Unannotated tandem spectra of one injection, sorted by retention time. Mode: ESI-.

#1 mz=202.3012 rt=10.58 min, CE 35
164.8355(100)  166.8326(28)

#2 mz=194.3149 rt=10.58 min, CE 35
86.0068(8)  150.0556(5)  158.8462(100)  160.8416(11)  166.0616(6)

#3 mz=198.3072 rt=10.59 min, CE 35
160.8415(38)  162.8386(100)

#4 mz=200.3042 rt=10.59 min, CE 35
162.8385(100)  164.8356(87)

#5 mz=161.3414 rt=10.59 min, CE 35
59.0138(53)  76.0377(39)  91.1135(37)  101.0239(43)  125.8727(100)

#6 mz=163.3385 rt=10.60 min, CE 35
53.8999(42)  70.9639(36)  88.9387(39)  114.0269(42)  118.9921(100)  119.9071(51)

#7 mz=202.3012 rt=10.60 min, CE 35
164.8356(100)  166.8326(31)

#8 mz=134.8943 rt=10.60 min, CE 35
63.0057(3)  75.0085(6)  99.9255(1)  134.8943(100)

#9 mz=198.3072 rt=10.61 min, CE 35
160.8415(36)  162.8385(100)

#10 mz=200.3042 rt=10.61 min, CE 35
162.8385(100)  164.8356(89)

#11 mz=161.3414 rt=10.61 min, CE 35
54.9621(41)  59.0136(41)  99.0448(50)  125.8729(100)

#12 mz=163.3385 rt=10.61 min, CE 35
118.9924(100)  119.9073(41)  127.8699(24)

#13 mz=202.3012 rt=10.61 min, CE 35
164.8356(100)  166.8327(28)

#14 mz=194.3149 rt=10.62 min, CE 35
86.0067(7)  150.0557(5)  158.8461(100)  160.8414(10)  166.0614(8)

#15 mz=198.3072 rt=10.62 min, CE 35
160.8416(39)  162.8386(100)

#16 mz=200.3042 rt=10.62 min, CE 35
162.8386(100)  164.8356(90)

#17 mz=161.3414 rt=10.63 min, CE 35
57.0345(51)  58.0644(33)  59.0136(74)  67.9073(30)  99.0447(82)  101.0241(65)  102.8483(35)  125.8728(100)

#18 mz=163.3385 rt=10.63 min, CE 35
89.0983(15)  118.9921(100)  119.9072(64)  125.8731(21)  127.8699(36)  145.1247(17)

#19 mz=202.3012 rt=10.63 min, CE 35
164.8355(100)  166.8326(29)

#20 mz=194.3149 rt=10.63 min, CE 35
86.0067(6)  150.0556(7)  158.8462(100)  160.8415(11)  166.0616(13)

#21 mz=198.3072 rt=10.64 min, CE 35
160.8415(38)  162.8385(100)

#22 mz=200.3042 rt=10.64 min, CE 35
162.8386(100)  164.8356(93)

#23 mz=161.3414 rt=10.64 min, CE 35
53.0357(36)  57.0345(63)  59.0136(42)  66.0052(37)  76.1002(40)  99.0447(67)  125.8729(100)

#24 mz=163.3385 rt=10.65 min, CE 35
60.0659(17)  73.0741(19)  118.9923(100)  119.9073(95)  120.0449(25)  125.8727(17)  127.8697(35)

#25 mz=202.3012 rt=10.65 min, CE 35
164.8356(100)  166.8327(32)

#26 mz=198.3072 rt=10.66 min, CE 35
160.8415(37)  162.8385(100)

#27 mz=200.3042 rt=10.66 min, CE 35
162.8386(100)  164.8355(90)

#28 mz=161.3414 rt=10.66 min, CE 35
99.0449(31)  101.0241(41)  107.0149(20)  125.8728(100)

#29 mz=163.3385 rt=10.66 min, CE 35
118.9922(91)  119.9073(100)  120.0453(24)  127.8698(24)

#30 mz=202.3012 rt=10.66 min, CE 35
164.8355(100)  166.8326(33)

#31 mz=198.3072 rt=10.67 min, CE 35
160.8416(41)  162.8385(100)

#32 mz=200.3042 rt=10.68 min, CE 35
162.8386(96)  164.8356(100)

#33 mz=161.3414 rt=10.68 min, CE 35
57.0344(69)  59.0136(50)  73.0294(29)  85.0799(30)  99.0446(100)  101.1026(29)  125.8727(61)  146.8536(33)

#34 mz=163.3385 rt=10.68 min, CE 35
60.0196(13)  100.0992(17)  118.9922(100)  119.9071(80)  125.8725(20)  127.8698(47)  159.1446(18)

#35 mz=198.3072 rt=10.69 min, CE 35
160.8415(35)  162.8385(100)

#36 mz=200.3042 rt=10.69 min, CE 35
162.8385(100)  164.8356(89)

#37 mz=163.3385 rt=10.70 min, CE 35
111.1474(25)  118.9920(100)  119.9072(97)  127.8698(39)  153.9796(22)

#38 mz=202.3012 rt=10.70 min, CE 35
164.8356(100)  166.8327(33)

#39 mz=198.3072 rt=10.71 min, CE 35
160.8415(36)  162.8385(100)

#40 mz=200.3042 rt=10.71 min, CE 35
162.8386(100)  164.8356(92)

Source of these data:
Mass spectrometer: Thermo Orbitrap Exploris 480
Sample: run type: pooled QC; chromatography: Reversed phase; ACQUITY UPLC HSS C18 (100 x 2.1mm,1.8um); sample source: Solvent Mixture; material: Urine
Dataset: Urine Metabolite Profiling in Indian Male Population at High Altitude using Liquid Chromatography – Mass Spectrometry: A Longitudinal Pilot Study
